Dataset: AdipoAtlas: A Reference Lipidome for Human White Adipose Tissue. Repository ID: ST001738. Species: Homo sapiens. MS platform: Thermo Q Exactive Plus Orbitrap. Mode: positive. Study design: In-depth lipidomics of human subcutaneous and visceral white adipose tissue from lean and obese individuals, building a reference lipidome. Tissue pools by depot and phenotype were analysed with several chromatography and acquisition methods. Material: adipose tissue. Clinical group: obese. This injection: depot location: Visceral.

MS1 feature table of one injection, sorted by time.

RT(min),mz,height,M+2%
4.08,159.030,4.8e5,-
4.09,146.980,3.8e6,-
4.09,741.980,1.2e6,-
4.09,530.350,5.1e5,-
4.10,100.076,5.4e6,-
4.10,719.466,1.7e6,-
4.10,785.505,7.1e5,-
4.11,209.081,2.2e6,-
4.11,697.453,2.0e6,-
4.11,653.928,1.4e6,-
4.11,190.050,1.3e6,-
4.11,763.492,1.1e6,-
4.12,675.440,2.0e6,-
4.12,544.357,1.4e6,-
4.12,223.096,1.3e6,-
4.12,529.682,1.1e6,-
4.12,559.367,1.1e6,-
4.12,259.190,8.8e5,-
4.13,141.000,2.8e6,-
4.13,214.095,6.0e5,-
4.14,574.377,5.0e5,-
4.14,121.029,1.8e6,-
4.14,214.084,7.4e5,-
4.15,300.992,5.5e5,-
4.15,149.027,5.3e5,-
4.16,281.166,2.4e6,-
4.16,191.070,2.1e6,-
4.16,631.413,1.9e6,-
4.16,741.479,1.6e6,-
4.16,719.967,1.4e6,-
4.16,279.167,1.3e6,-
4.16,544.692,1.2e6,-
4.16,149.020,9.6e5,-
4.16,574.042,8.2e5,-
4.17,565.876,7.6e5,-
4.18,515.341,6.7e5,-
4.18,545.026,5.6e5,-
4.19,167.034,1.3e6,-
4.19,616.390,5.0e5,-
4.20,609.902,1.1e6,-
4.20,330.264,8.8e5,-
4.20,214.084,6.8e5,-
4.21,579.293,2.6e6,-
4.21,500.331,5.5e5,-
4.21,209.081,4.0e6,-
4.21,191.070,3.5e6,-
4.21,273.185,2.9e6,-
4.21,190.050,1.9e6,-
4.21,279.167,1.3e6,-
4.21,515.006,8.7e5,-
4.21,342.168,8.3e5,-
4.21,207.090,6.3e5,-
4.21,319.113,5.7e5,-
4.22,121.029,2.1e6,-
4.22,609.400,1.6e6,-
4.22,675.941,1.5e6,-
4.22,265.143,7.8e5,-
4.23,543.361,8.9e5,-
4.24,381.367,3.1e6,-
4.24,631.915,1.3e6,-
4.24,114.092,1.0e6,-
4.24,372.311,4.8e5,-
4.25,653.427,1.8e6,-
4.25,125.986,1.6e6,-
4.25,587.387,1.2e6,-
4.26,565.374,9.6e5,-
4.27,226.951,1.1e6,-
4.27,214.095,8.2e5,-
4.28,521.348,6.0e5,-
4.30,361.222,5.4e5,-
4.31,214.084,7.3e5,-
4.33,100.076,5.7e6,-
4.35,399.251,1.6e6,-
4.35,286.238,8.0e5,-
4.35,323.222,6.5e5,-
4.38,146.980,4.0e6,-
4.39,102.092,3.7e6,-
4.39,331.227,5.8e5,-
4.44,100.076,5.3e6,-
4.46,264.253,1.5e6,-
4.46,338.230,1.0e6,-
4.46,308.279,9.6e5,-
4.46,316.248,9.3e5,-
4.46,291.253,7.5e5,-
4.46,116.071,4.9e5,-
4.46,247.227,4.5e6,1
4.47,214.095,6.9e5,-
4.48,289.293,3.0e6,-
4.49,114.092,9.3e5,-
4.52,214.084,7.8e5,-
4.59,107.050,5.2e5,-
4.59,494.324,8.3e5,-
4.59,498.400,5.8e5,-
4.60,100.076,5.8e6,-
4.60,330.264,2.0e6,-
4.60,283.149,1.5e6,6
4.62,310.238,3.1e6,-
4.63,352.246,1.1e6,-
4.63,130.086,6.8e5,-
4.63,398.326,5.1e5,-
4.63,303.232,4.9e5,-
4.65,214.084,7.0e5,-
4.65,311.241,5.8e5,-
4.65,100.076,5.3e6,-
4.65,454.374,6.9e5,-
4.67,410.348,8.3e5,-
4.68,366.321,7.3e5,-
4.71,220.935,8.2e5,-
4.72,556.369,6.5e5,-
4.72,214.084,7.8e5,-
4.72,295.173,6.0e5,-
4.75,512.343,1.4e6,-
4.75,214.095,7.4e5,-
4.76,329.211,1.9e6,-
4.76,490.832,1.0e6,-
4.76,534.356,9.4e5,-
4.78,100.076,5.6e6,-
4.78,490.330,2.0e6,-
4.79,468.317,2.2e6,-
4.79,341.211,8.4e5,-
4.79,874.573,5.3e5,-
4.82,103.956,1.2e6,-
4.83,446.304,2.1e6,-
4.83,269.190,6.5e5,-
4.84,301.216,2.1e6,-
4.84,390.264,5.5e5,-
4.84,172.115,5.4e5,-
4.85,424.290,1.3e6,-
4.85,830.547,7.6e5,-
4.85,402.277,5.1e5,-
4.85,514.359,4.8e5,-
4.86,786.521,1.0e6,11
4.86,742.494,1.0e6,14
4.86,441.330,5.4e5,-
4.87,698.468,8.5e5,11
4.87,492.345,6.4e5,-
4.88,470.332,1.0e6,-
4.89,419.316,5.9e5,-
4.90,448.319,1.2e6,-
4.91,654.442,6.8e5,13
4.91,610.416,5.2e5,-
4.92,448.821,6.8e5,-
4.93,214.084,7.7e5,-
4.94,323.275,5.4e6,-
4.94,302.297,7.1e5,-
4.95,426.306,1.5e6,-
4.97,404.293,7.2e5,-
4.97,790.552,7.0e5,12
4.97,205.086,5.3e5,-
4.97,324.278,5.1e5,-
4.98,746.525,1.1e6,-
5.00,214.084,7.5e5,-
5.01,323.275,4.7e6,-
5.02,332.331,3.0e6,4
5.02,702.499,1.3e6,-
5.02,540.374,5.4e5,-
5.02,545.343,5.3e5,-
5.04,100.076,5.8e6,-
5.04,703.503,4.9e5,-
5.05,544.340,1.9e6,-
5.05,658.473,1.4e6,8
5.07,452.322,9.9e5,-
5.07,408.295,7.9e5,-
5.08,146.980,4.0e6,-
5.08,614.447,1.4e6,-
5.08,556.442,5.0e5,-
5.11,141.000,3.0e6,-
5.11,424.342,7.8e5,-
5.11,320.201,7.1e5,-
5.12,570.421,1.4e6,8
5.12,372.274,1.0e6,-
5.12,702.442,9.5e5,11
5.12,214.084,7.9e5,-
5.12,338.266,4.8e5,-
5.13,103.956,1.2e6,-
5.13,316.285,5.7e5,-
5.13,512.416,5.0e5,-
5.16,526.395,1.9e6,6
5.17,425.214,2.1e6,-
5.17,404.236,6.6e5,-
5.17,329.159,5.3e5,-
5.18,214.095,7.7e5,-
5.18,468.390,6.4e5,-
5.18,441.188,5.3e5,-
5.20,403.233,3.0e6,-
5.21,482.369,2.6e6,5
5.21,104.107,1.7e6,-
5.22,520.340,4.4e6,5
5.22,438.342,3.7e6,3
5.24,219.174,7.7e5,-
5.24,424.363,6.6e5,-
5.24,275.258,4.7e5,-
5.25,394.316,4.5e6,-
5.26,377.290,9.1e5,-
5.26,380.241,5.5e5,-
5.26,380.337,5.4e5,-
5.27,227.200,2.6e6,-
5.27,333.263,1.7e6,-
5.27,358.259,7.3e5,-
5.27,355.245,4.9e5,-
5.29,350.290,4.1e6,2
5.30,289.237,2.4e6,-
5.32,311.219,2.4e6,-
5.33,306.264,1.1e6,-
5.35,228.232,6.1e5,-
5.37,324.253,2.0e6,-
5.37,272.258,1.2e6,-
5.37,251.164,5.1e5,-
5.38,214.084,7.3e5,-
5.38,502.374,5.1e5,-
5.39,107.050,4.8e5,-
5.40,214.084,7.4e5,-
5.41,458.348,5.9e5,-
5.42,271.206,1.6e6,-
5.44,278.269,8.0e5,-
5.45,261.242,2.1e6,-
5.45,326.269,7.8e5,-
5.45,414.321,7.7e5,-
5.46,370.295,1.1e6,-
5.46,623.312,4.9e5,-
5.49,372.274,1.9e6,-
5.50,172.097,1.1e6,-
5.51,394.256,6.3e5,-
5.57,711.468,6.8e5,-
5.58,755.996,5.0e5,-
5.61,100.076,5.3e6,-
5.61,214.084,7.7e5,-
5.63,755.494,5.6e5,-
5.63,667.944,5.5e5,-
5.63,366.240,5.2e5,-
5.64,350.266,2.7e6,2
5.64,310.274,2.5e6,-
5.64,328.285,4.8e5,-
5.65,146.980,4.2e6,-
5.65,226.951,1.4e6,-
5.65,214.084,7.9e5,-
5.65,733.481,6.1e5,-
5.65,711.970,5.7e5,-
5.65,689.957,5.3e5,-
5.66,214.095,7.9e5,-
5.66,284.331,4.8e5,-
5.68,689.455,7.7e5,-
5.74,326.378,3.3e6,3
5.74,667.442,6.8e5,-
5.75,228.232,9.1e5,-
5.77,214.096,5.5e5,-
5.79,645.429,6.5e5,-
5.79,623.416,5.6e5,-
5.80,311.294,7.5e5,-
5.80,214.094,5.9e5,-
5.81,214.084,7.9e5,-
5.84,298.347,3.4e6,2
5.87,496.340,3.7e6,5
5.90,214.084,7.9e5,-
5.93,526.431,6.3e5,-
5.94,164.921,6.4e5,-
5.97,159.011,6.2e5,-
5.98,438.379,9.6e5,-
5.98,422.311,5.2e5,-
6.00,394.353,9.0e5,-
6.00,223.096,5.0e5,-
6.02,289.252,1.3e6,-
6.03,482.405,7.9e5,-
6.04,329.245,7.7e5,-
6.06,404.364,1.4e6,-
6.06,401.345,6.8e5,-
6.08,400.342,2.6e6,-
6.08,289.274,1.6e6,-
6.08,214.095,7.8e5,-
6.09,228.232,1.1e6,-
6.10,216.923,4.9e5,-
6.11,149.023,1.4e6,-
6.12,214.084,8.0e5,-
6.12,378.285,4.8e5,-
6.13,402.358,6.8e5,-
6.15,556.442,5.1e5,-
6.16,100.076,5.5e6,-
6.17,350.326,1.0e6,-
6.19,275.258,6.1e5,-
6.20,372.347,5.4e5,-
6.21,214.084,1.1e6,-
6.21,512.416,8.0e5,-
6.21,273.221,6.4e5,-
6.24,333.300,5.4e5,-
6.25,104.107,5.9e6,-
6.26,103.956,1.3e6,-
6.27,468.390,1.6e6,-
6.27,149.023,1.5e6,-
6.27,306.300,1.1e6,-
6.27,184.073,4.7e5,-
6.29,586.309,5.2e5,-
6.29,548.372,5.0e5,-
6.30,114.092,1.2e6,-
6.31,518.322,2.7e6,4
6.31,424.363,2.2e6,-
6.33,352.282,2.5e6,-
6.33,214.084,8.6e5,-
6.34,330.300,3.3e6,-
6.36,526.359,6.3e5,-
6.37,426.358,4.0e6,-
6.37,380.337,3.0e6,2
6.38,504.345,9.9e5,-
6.38,363.310,8.1e5,-
6.41,100.076,5.8e6,-
6.41,214.085,6.7e5,-
6.42,482.332,1.1e6,-
6.42,460.319,1.1e6,-
6.42,303.232,6.0e5,-
6.43,325.235,5.9e5,-
6.43,324.290,5.2e5,-
6.44,319.284,2.3e6,-
6.44,336.326,7.7e5,-
6.44,336.311,3.5e6,2
6.45,379.238,8.5e5,-
6.48,275.258,5.5e6,1
6.49,292.285,2.9e6,-
6.49,438.306,7.8e5,-
6.50,484.348,5.9e5,-
6.51,439.303,7.3e5,-
6.51,814.552,5.4e5,14
6.54,358.295,8.7e5,-
6.54,462.335,7.0e5,-
6.56,367.246,5.3e5,-
6.57,551.381,5.2e6,5
6.57,528.393,2.4e6,-
6.57,440.322,6.8e5,-
6.57,619.369,8.7e5,-
6.57,214.084,8.5e5,-
6.58,149.023,1.2e6,-
6.58,567.355,6.8e5,-
6.61,548.301,1.3e6,8
6.62,531.274,1.8e6,7
6.63,149.023,1.2e6,-
6.63,544.337,9.0e5,6
6.66,141.000,3.1e6,-
6.66,105.954,6.0e5,-
6.66,774.557,4.9e5,-
6.69,349.237,2.5e6,-
6.69,105.111,5.9e5,-
6.70,287.237,1.9e6,-
6.70,364.282,1.6e6,-
6.70,324.290,1.5e6,-
6.70,352.321,1.0e6,-
6.70,371.219,8.0e5,-
6.70,487.352,6.5e5,-
6.70,730.531,5.3e5,12
6.70,366.264,1.3e6,-
6.71,214.084,7.8e5,-
6.72,103.956,1.3e6,-
6.72,226.951,1.2e6,-
6.72,114.092,1.0e6,-
6.72,214.094,6.0e5,-
6.76,280.263,3.3e6,2
6.76,425.266,4.7e5,-
6.78,686.505,6.6e5,-
6.80,351.251,8.2e5,-
6.81,100.076,5.5e6,-
6.83,214.084,8.1e5,-
6.83,214.085,7.6e5,-
6.85,642.479,7.4e5,-
6.86,146.980,4.4e6,-
6.86,149.023,1.4e6,-
6.88,118.065,2.1e6,-
6.89,103.956,1.2e6,-
6.89,114.092,1.1e6,-
6.89,598.452,8.6e5,-
6.89,255.232,7.0e5,-
6.93,171.138,2.7e6,-
6.93,425.287,5.3e5,-
6.94,214.084,8.5e5,-
6.97,403.305,1.2e6,-
6.97,554.426,9.9e5,-
6.97,400.306,5.0e5,-
7.04,510.400,1.4e6,5
7.04,285.221,4.9e5,-
7.06,401.266,5.8e5,-
7.07,480.345,2.1e6,4
7.07,103.956,1.1e6,-
7.08,214.084,8.5e5,-
7.09,466.374,1.6e6,4
7.11,340.285,6.3e5,-
7.13,380.277,7.5e5,-
7.16,438.298,4.8e5,-
7.17,214.084,8.2e5,-
7.19,422.347,1.9e6,3
7.20,440.410,2.1e6,5
7.20,376.306,4.9e5,-
7.21,149.023,1.4e6,-
7.22,401.341,7.1e5,-
7.24,378.321,2.1e6,-
7.26,214.084,8.7e5,-
7.26,361.295,5.9e5,-
7.27,255.232,6.6e5,-
7.28,103.956,1.3e6,-
7.29,159.011,7.2e5,-
7.30,427.357,8.4e5,-
7.31,214.095,7.1e5,-
7.32,372.311,5.5e5,-
7.33,377.266,2.8e6,3
7.33,339.251,1.1e6,-
